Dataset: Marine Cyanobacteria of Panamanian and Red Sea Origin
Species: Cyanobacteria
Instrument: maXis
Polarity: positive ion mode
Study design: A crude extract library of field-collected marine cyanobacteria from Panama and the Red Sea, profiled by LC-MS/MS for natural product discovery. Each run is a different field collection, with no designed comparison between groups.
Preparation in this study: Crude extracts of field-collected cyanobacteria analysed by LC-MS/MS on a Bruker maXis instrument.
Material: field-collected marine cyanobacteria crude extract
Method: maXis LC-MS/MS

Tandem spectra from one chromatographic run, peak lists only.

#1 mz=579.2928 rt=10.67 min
[579.296,100]
[533.254,34]
[534.257,13]
[577.277,10]
[449.235,9]
[460.224,8]
[461.230,7]
[561.282,7]
[550.259,6]
[447.220,5]
[522.266,5]
[535.262,4]
[551.306,4]
[551.266,4]

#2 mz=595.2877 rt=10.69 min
[595.290,100]
[494.152,55]
[496.157,40]
[495.154,27]
[549.279,25]
[578.281,21]
[568.188,21]
[523.305,21]
[577.273,19]
[551.300,18]
[550.178,17]
[497.159,14]
[551.181,13]
[566.277,13]

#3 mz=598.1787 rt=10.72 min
[596.183,100]
[595.289,55]
[494.151,43]
[496.154,42]
[598.183,42]
[595.176,32]
[495.157,31]
[596.290,21]
[568.190,18]
[570.189,18]
[569.189,14]
[550.182,14]
[497.157,12]
[577.282,12]

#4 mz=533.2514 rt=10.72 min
[533.255,100]
[505.258,20]
[461.267,14]
[435.256,14]
[504.214,11]
[507.272,11]
[434.255,10]
[432.226,8]
[531.427,8]
[225.072,8]
[489.291,7]
[506.263,6]
[508.281,6]
[506.223,6]

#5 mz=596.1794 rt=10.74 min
[596.184,100]
[494.150,67]
[496.153,31]
[495.156,28]
[568.190,18]
[577.274,15]
[549.285,14]
[509.250,12]
[497.155,11]
[466.115,11]
[508.244,11]
[508.123,10]
[551.182,9]
[522.148,9]

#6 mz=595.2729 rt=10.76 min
[544.765,100]
[545.259,75]
[496.155,56]
[494.152,49]
[509.253,49]
[537.245,45]
[558.252,38]
[522.141,36]
[569.275,35]
[508.246,34]
[495.156,33]
[568.185,32]
[551.253,30]
[530.753,22]

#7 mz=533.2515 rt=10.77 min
[533.254,100]
[531.236,48]
[435.251,19]
[461.280,18]
[507.271,18]
[448.220,17]
[474.238,14]
[505.264,14]
[461.226,13]
[530.446,12]
[506.228,12]
[193.044,11]
[459.217,11]
[517.255,10]

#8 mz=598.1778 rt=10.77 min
[595.274,100]
[595.774,78]
[596.183,59]
[596.276,55]
[598.186,51]
[494.150,22]
[595.178,18]
[496.160,15]
[535.161,15]
[301.220,14]
[511.258,13]
[509.251,13]
[551.268,13]
[508.249,11]

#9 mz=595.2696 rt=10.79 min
[595.275,100]
[544.761,46]
[545.263,38]
[545.759,26]
[537.250,22]
[569.275,21]
[544.257,20]
[509.251,20]
[491.205,15]
[510.256,14]
[558.746,14]
[494.148,11]
[487.249,11]
[531.266,11]

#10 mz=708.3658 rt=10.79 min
[690.367,100]
[691.366,34]
[708.374,32]
[600.334,25]
[601.338,19]
[618.344,16]
[617.342,16]
[503.240,14]
[502.257,14]
[692.374,14]
[705.509,12]
[588.332,12]
[649.322,11]
[625.884,11]

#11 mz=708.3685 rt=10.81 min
[690.366,100]
[708.374,55]
[691.366,54]
[600.331,46]
[601.329,28]
[617.328,26]
[501.227,19]
[590.345,17]
[588.333,16]
[602.341,15]
[692.370,15]
[546.358,15]
[562.365,15]
[475.219,14]

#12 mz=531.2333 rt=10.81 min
[529.232,100]
[531.236,63]
[458.249,16]
[441.207,15]
[456.228,14]
[507.280,14]
[529.388,14]
[427.164,13]
[494.269,12]
[442.186,12]
[418.281,11]
[457.227,11]
[429.173,10]
[500.198,10]

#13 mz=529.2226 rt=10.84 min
[529.230,100]
[456.230,24]
[458.244,12]
[441.198,12]
[501.232,11]
[225.076,11]
[455.215,10]
[105.070,10]
[440.199,10]
[223.092,9]
[443.207,9]
[494.713,8]
[183.063,8]
[151.074,8]

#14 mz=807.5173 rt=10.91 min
[807.522,100]
[497.309,13]
[333.205,9]
[804.485,8]
[803.491,7]
[184.075,6]
[203.103,6]
[313.275,6]
[553.280,5]
[805.601,5]
[239.237,5]
[450.331,4]
[693.411,4]
[165.130,4]

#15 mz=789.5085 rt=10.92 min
[789.511,100]
[313.273,20]
[497.302,18]
[533.275,14]
[787.524,12]
[239.241,11]
[313.310,11]
[507.266,10]
[283.170,10]
[605.466,9]
[137.098,9]
[239.191,9]
[487.472,8]
[123.041,8]

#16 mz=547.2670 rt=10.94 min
[547.271,100]
[409.204,26]
[293.127,23]
[478.222,22]
[447.220,21]
[475.239,20]
[506.259,20]
[477.221,19]
[463.220,19]
[519.268,19]
[439.209,18]
[460.228,18]
[165.055,17]
[464.217,17]

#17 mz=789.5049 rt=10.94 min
[789.512,100]
[497.303,30]
[313.277,18]
[498.301,15]
[786.503,13]
[787.481,11]
[359.213,10]
[184.074,9]
[703.512,9]
[786.608,9]
[787.580,9]
[607.481,8]
[534.276,8]
[544.253,8]

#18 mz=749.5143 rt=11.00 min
[587.468,100]
[313.275,60]
[588.470,30]
[749.525,27]
[257.186,23]
[159.116,20]
[127.038,19]
[747.519,18]
[184.074,17]
[173.132,17]
[331.230,16]
[137.136,16]
[731.496,15]
[475.349,15]

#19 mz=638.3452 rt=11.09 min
[638.349,100]
[610.353,14]
[475.249,8]
[517.258,6]
[611.359,5]
[462.239,5]
[461.234,5]
[518.265,5]
[447.216,4]
[559.271,4]
[463.245,4]
[476.255,3]
[434.250,2]
[587.260,2]

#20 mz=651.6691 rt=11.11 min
[326.342,100]
[327.346,19]
[649.390,16]
[649.438,10]
[313.276,7]
[253.230,7]
[648.475,7]
[648.355,7]
[649.310,6]
[279.085,6]
[314.278,6]
[649.540,5]
[328.196,5]
[325.264,5]

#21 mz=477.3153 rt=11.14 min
[477.318,100]
[153.053,12]
[475.325,4]
[311.303,4]
[365.196,4]
[363.193,3]
[339.187,3]
[404.265,3]
[133.104,3]
[376.360,3]
[336.325,3]
[358.226,3]
[121.103,2]
[377.308,2]

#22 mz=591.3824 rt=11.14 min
[591.390,100]
[588.275,15]
[479.262,15]
[588.455,14]
[589.491,12]
[164.094,11]
[588.350,10]
[589.553,10]
[313.275,9]
[589.243,9]
[588.405,9]
[297.240,8]
[226.109,8]
[360.160,8]

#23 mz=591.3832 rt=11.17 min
[591.386,100]
[479.262,13]
[589.487,13]
[589.397,12]
[589.267,12]
[588.458,11]
[175.150,9]
[257.198,8]
[313.268,8]
[570.464,8]
[484.241,7]
[493.347,7]
[119.089,7]
[187.100,7]

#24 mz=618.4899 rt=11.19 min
[618.495,100]
[311.221,74]
[310.235,32]
[600.483,26]
[328.248,24]
[293.210,20]
[582.462,20]
[292.224,15]
[139.040,15]
[312.228,15]
[346.259,13]
[615.432,13]
[159.119,13]
[601.493,12]

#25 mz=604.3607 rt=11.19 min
[604.364,100]
[576.365,15]
[601.435,12]
[462.241,11]
[577.372,10]
[562.349,8]
[447.215,6]
[517.261,5]
[475.255,5]
[463.245,5]
[313.276,5]
[180.158,5]
[349.233,4]
[434.235,4]

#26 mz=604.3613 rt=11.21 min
[604.365,100]
[576.371,13]
[517.258,7]
[475.246,7]
[461.233,7]
[462.240,7]
[447.220,5]
[518.264,4]
[463.241,4]
[577.371,4]
[476.255,4]
[586.354,3]
[562.360,3]
[490.265,3]

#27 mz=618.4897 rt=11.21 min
[618.494,100]
[311.221,70]
[600.481,29]
[312.230,19]
[346.259,16]
[328.248,16]
[601.493,14]
[293.213,14]
[310.238,14]
[615.455,14]
[582.471,13]
[272.258,12]
[130.050,11]
[222.222,10]

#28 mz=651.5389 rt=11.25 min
[559.270,100]
[651.542,42]
[560.271,35]
[633.311,30]
[549.284,27]
[587.266,22]
[422.248,22]
[579.291,22]
[503.242,18]
[561.288,17]
[588.262,16]
[504.253,14]
[550.282,13]
[635.308,13]

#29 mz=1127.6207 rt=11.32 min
[673.298,100]
[674.302,43]
[675.300,14]
[633.323,11]
[627.251,8]
[322.993,7]
[465.366,5]
[563.464,5]
[628.256,5]
[477.318,5]
[1125.718,5]
[737.340,4]
[607.275,4]
[539.257,4]

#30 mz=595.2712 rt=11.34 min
[593.538,100]
[595.265,39]
[271.204,15]
[565.243,13]
[334.239,11]
[567.247,10]
[356.271,10]
[283.178,9]
[553.278,9]
[296.249,9]
[552.270,9]
[592.468,9]
[523.274,8]
[303.130,8]

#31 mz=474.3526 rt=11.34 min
[474.355,100]
[153.056,28]
[171.066,26]
[97.068,18]
[459.449,14]
[418.269,10]
[330.251,10]
[472.464,9]

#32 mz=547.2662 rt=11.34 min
[547.269,100]
[519.277,14]
[487.243,13]
[473.197,13]
[461.192,12]
[489.245,12]
[504.249,12]
[105.071,12]
[477.225,11]
[545.370,11]
[475.220,10]
[516.250,9]
[476.215,9]
[532.254,8]

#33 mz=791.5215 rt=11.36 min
[791.529,100]
[497.310,33]
[184.075,17]
[498.315,11]
[405.337,8]
[535.286,8]
[789.505,8]
[413.271,6]
[595.252,6]
[313.276,5]
[595.773,4]
[536.293,4]
[664.458,4]
[123.116,4]

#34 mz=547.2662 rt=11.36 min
[547.270,100]
[476.220,19]
[516.253,12]
[487.247,11]
[473.200,9]
[475.215,9]
[519.274,8]
[487.203,8]
[488.255,7]
[515.241,7]
[504.246,6]
[532.239,6]
[489.234,6]
[545.369,6]

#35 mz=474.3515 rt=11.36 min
[474.357,100]
[417.252,15]
[149.135,12]
[329.246,11]
[421.336,7]
[110.064,7]
[249.070,6]
[472.305,6]
[305.130,5]
[171.064,5]
[471.347,5]
[362.232,5]
[472.484,5]
[418.265,5]

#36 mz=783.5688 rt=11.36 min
[393.298,100]
[413.266,56]
[394.303,30]
[414.269,17]
[184.073,13]
[395.304,7]
[301.143,7]
[313.272,7]
[415.273,5]
[781.578,5]
[780.608,5]
[302.154,4]
[391.280,4]
[185.074,3]

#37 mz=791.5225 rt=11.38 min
[791.527,100]
[497.306,30]
[498.310,11]
[184.078,11]
[535.293,8]
[611.459,8]
[595.270,6]
[149.094,6]
[405.335,6]
[149.132,6]
[787.538,6]
[381.206,5]
[239.236,5]
[313.270,5]

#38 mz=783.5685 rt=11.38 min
[393.298,100]
[413.266,55]
[394.300,27]
[414.268,11]
[391.283,7]
[301.139,4]
[184.072,4]
[395.311,4]
[392.287,3]
[302.149,3]
[415.271,2]
[783.559,2]
[781.540,2]
[389.290,2]

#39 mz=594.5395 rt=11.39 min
[594.546,100]
[325.263,27]
[592.303,27]
[166.145,22]
[311.247,21]
[270.204,19]
[180.165,17]
[334.240,15]
[567.302,14]
[327.273,13]
[435.214,13]
[255.185,13]
[592.459,13]
[591.455,13]

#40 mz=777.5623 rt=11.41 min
[391.281,100]
[413.265,92]
[777.572,22]
[301.141,20]
[392.284,18]
[414.270,12]
[393.298,8]
[775.562,6]
[189.014,6]
[775.517,5]
[149.021,3]
[184.074,3]
[279.155,3]
[418.284,3]

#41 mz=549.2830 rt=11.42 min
[549.287,100]
[521.291,11]
[547.271,8]
[435.255,8]
[447.218,7]
[522.295,4]
[433.202,4]
[520.245,4]
[461.235,3]
[436.257,3]
[434.244,3]
[448.221,2]
[517.259,1]
[462.237,1]

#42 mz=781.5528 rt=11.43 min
[413.266,100]
[391.281,85]
[414.269,23]
[392.286,21]
[393.294,20]
[301.143,8]
[778.552,6]
[777.564,6]
[415.270,5]
[184.073,4]
[394.302,4]
[313.274,4]
[778.589,4]
[302.145,3]

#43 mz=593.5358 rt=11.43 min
[593.540,100]
[325.265,15]
[166.147,13]
[334.244,12]
[591.302,11]
[283.215,9]
[326.263,8]
[561.278,7]
[312.253,7]
[214.149,7]
[286.142,7]
[255.186,6]
[352.259,6]
[590.446,6]

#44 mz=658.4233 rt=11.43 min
[658.430,100]
[246.150,17]
[486.287,14]
[598.406,13]
[292.155,12]
[546.294,11]
[274.141,10]
[655.520,9]
[228.140,9]
[310.161,9]
[656.479,8]
[599.424,8]
[415.698,7]
[377.225,6]

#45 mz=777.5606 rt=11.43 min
[413.265,100]
[391.282,92]
[414.264,21]
[777.569,20]
[313.276,14]
[392.282,11]
[184.071,9]
[775.506,9]
[301.138,9]
[774.531,8]
[279.160,6]
[475.322,6]
[613.463,5]
[385.229,5]

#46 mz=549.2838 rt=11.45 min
[549.287,100]
[521.292,12]
[447.218,10]
[435.254,9]
[522.294,4]
[520.247,4]
[433.203,3]
[448.219,3]
[461.233,3]
[436.257,2]
[434.246,2]
[517.257,1]
[547.270,1]
[462.238,1]

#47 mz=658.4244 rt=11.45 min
[658.429,100]
[292.152,17]
[246.149,16]
[598.410,16]
[274.142,14]
[426.267,14]
[228.134,13]
[256.143,11]
[486.281,11]
[538.394,10]
[599.416,10]
[546.304,9]
[310.158,9]
[377.207,8]

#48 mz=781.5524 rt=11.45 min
[413.266,100]
[391.279,49]
[414.269,25]
[392.279,16]
[301.138,13]
[778.569,9]
[779.617,9]
[184.075,9]
[313.273,9]
[778.624,8]
[588.886,7]
[589.470,7]
[603.466,7]
[778.499,6]

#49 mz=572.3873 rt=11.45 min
[572.392,100]
[202.127,20]
[400.242,19]
[348.141,17]
[513.378,12]
[512.380,12]
[248.127,11]
[147.119,10]
[177.082,10]
[230.120,10]
[220.131,10]
[570.225,9]
[288.119,8]
[569.430,8]

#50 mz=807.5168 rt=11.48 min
[807.519,100]
[569.322,24]
[497.309,22]
[719.440,15]
[184.073,15]
[315.106,14]
[678.431,12]
[203.107,12]
[638.397,11]
[789.482,10]
[639.390,10]
[584.343,9]
[788.533,9]
[185.038,9]

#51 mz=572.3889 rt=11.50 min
[572.393,100]
[570.234,10]
[248.128,9]
[569.231,9]
[202.123,9]
[460.265,7]
[230.117,7]
[400.247,6]
[512.371,6]
[220.134,5]
[266.138,4]
[175.110,4]
[401.253,3]
[543.238,3]

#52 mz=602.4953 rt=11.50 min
[602.498,100]
[584.487,41]
[312.254,25]
[294.241,21]
[272.261,20]
[566.476,15]
[234.217,15]
[585.487,13]
[567.483,13]
[258.147,11]
[356.281,11]
[295.241,11]
[336.190,11]
[348.278,10]

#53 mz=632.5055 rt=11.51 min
[632.510,100]
[311.223,40]
[630.530,28]
[596.486,20]
[565.245,19]
[248.125,17]
[614.501,15]
[296.257,15]
[328.259,14]
[312.229,14]
[100.040,13]
[275.198,13]
[547.233,13]
[629.517,12]

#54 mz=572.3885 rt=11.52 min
[572.392,100]
[202.123,15]
[248.128,15]
[400.246,15]
[460.267,14]
[220.131,8]
[288.120,8]
[512.372,7]
[230.117,6]
[266.140,6]
[348.142,5]
[570.236,5]
[249.137,5]
[513.373,5]

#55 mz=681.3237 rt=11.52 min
[681.327,100]
[580.302,30]
[479.240,23]
[581.307,20]
[579.296,17]
[679.349,15]
[565.279,13]
[607.287,13]
[575.266,10]
[521.289,9]
[582.312,7]
[649.296,7]
[548.266,7]
[678.465,7]

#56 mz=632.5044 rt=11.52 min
[632.509,100]
[565.245,66]
[311.220,36]
[614.498,33]
[312.222,24]
[310.238,22]
[547.234,22]
[328.244,17]
[222.223,15]
[100.040,14]
[296.260,14]
[560.258,13]
[615.508,13]
[630.953,13]

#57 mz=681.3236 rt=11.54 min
[681.328,100]
[580.305,37]
[678.521,28]
[565.284,22]
[579.292,21]
[677.497,21]
[219.098,20]
[678.563,18]
[479.236,16]
[581.308,16]
[607.291,16]
[480.253,14]
[521.293,14]
[340.353,13]

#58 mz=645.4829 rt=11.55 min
[645.489,100]
[359.299,18]
[557.428,11]
[643.438,10]
[643.523,8]
[515.408,7]
[312.322,7]
[281.132,6]
[231.152,6]
[360.297,6]
[231.173,6]
[134.095,6]
[214.179,6]
[165.130,5]

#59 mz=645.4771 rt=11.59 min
[645.485,100]
[557.428,30]
[359.305,25]
[360.312,16]
[435.242,10]
[643.438,9]
[643.510,9]
[515.417,8]
[105.074,8]
[219.100,7]
[558.444,7]
[535.268,6]
[534.263,5]
[642.506,5]

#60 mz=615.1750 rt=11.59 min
[613.182,100]
[615.178,84]
[613.441,16]
[525.134,10]
[527.125,10]
[613.503,9]
[511.109,9]
[612.513,8]
[461.234,8]
[587.196,7]
[515.166,7]
[586.185,7]
[541.135,7]
[588.185,6]
